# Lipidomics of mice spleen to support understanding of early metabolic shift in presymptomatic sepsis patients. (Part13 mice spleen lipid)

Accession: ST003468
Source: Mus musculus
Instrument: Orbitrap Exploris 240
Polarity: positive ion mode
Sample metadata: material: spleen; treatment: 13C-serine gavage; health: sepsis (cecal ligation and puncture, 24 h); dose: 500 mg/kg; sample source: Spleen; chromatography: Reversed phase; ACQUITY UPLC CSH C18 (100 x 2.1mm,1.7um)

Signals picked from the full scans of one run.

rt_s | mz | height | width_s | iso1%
880 | 1443.217 | 8.3e5 | 3 | 125
880 | 1442.165 | 5.9e5 | 4 | -
880 | 1409.373 | 4.0e5 | 3 | 82
880 | 1428.376 | 4.0e5 | 3 | 89
880 | 1407.363 | 3.5e5 | 3 | 80
880 | 1444.097 | 3.5e5 | 3 | -
880 | 299.062 | 3.3e5 | 5 | -
880 | 484.384 | 2.7e5 | 5 | -
880 | 584.473 | 2.3e5 | 6 | -
880 | 776.572 | 1.9e5 | 7 | -
880 | 674.586 | 1.8e5 | 3 | -
880 | 759.567 | 1.7e5 | 5 | 78
881 | 1464.330 | 8.9e5 | 4 | 123
881 | 1443.640 | 8.7e5 | 3 | 123
881 | 1416.278 | 8.2e5 | 30 | 127
881 | 1483.426 | 7.9e5 | 5 | -
881 | 1443.592 | 6.6e5 | 3 | -
881 | 1446.636 | 6.0e5 | 3 | -
881 | 1463.328 | 5.8e5 | 4 | -
881 | 1469.423 | 5.1e5 | 4 | -
881 | 1262.380 | 3.3e5 | 3 | -
881 | 1147.328 | 2.8e5 | 3 | -
881 | 359.029 | 2.6e5 | 3 | -
881 | 355.070 | 2.5e5 | 6 | -
881 | 1387.287 | 2.5e5 | 4 | -
881 | 220.935 | 2.4e5 | 67 | -
881 | 748.545 | 1.9e5 | 8 | -
881 | 459.361 | 1.9e5 | 9 | -
881 | 665.499 | 1.9e5 | 13 | -
881 | 832.505 | 1.8e5 | 16 | -
881 | 1458.416 | 1.7e5 | 3 | 82
882 | 846.695 | 9.2e5 | 5 | 48
882 | 496.421 | 2.2e5 | 129 | -
882 | 274.274 | 2.2e5 | 129 | -
882 | 372.102 | 1.8e5 | 82 | -
883 | 872.710 | 4.2e5 | 9 | 53
884 | 1356.316 | 5.9e5 | 16 | -
884 | 1357.315 | 8.0e5 | 19 | 93
884 | 1414.372 | 4.5e5 | 9 | -
884 | 1201.411 | 3.7e5 | 3 | 96
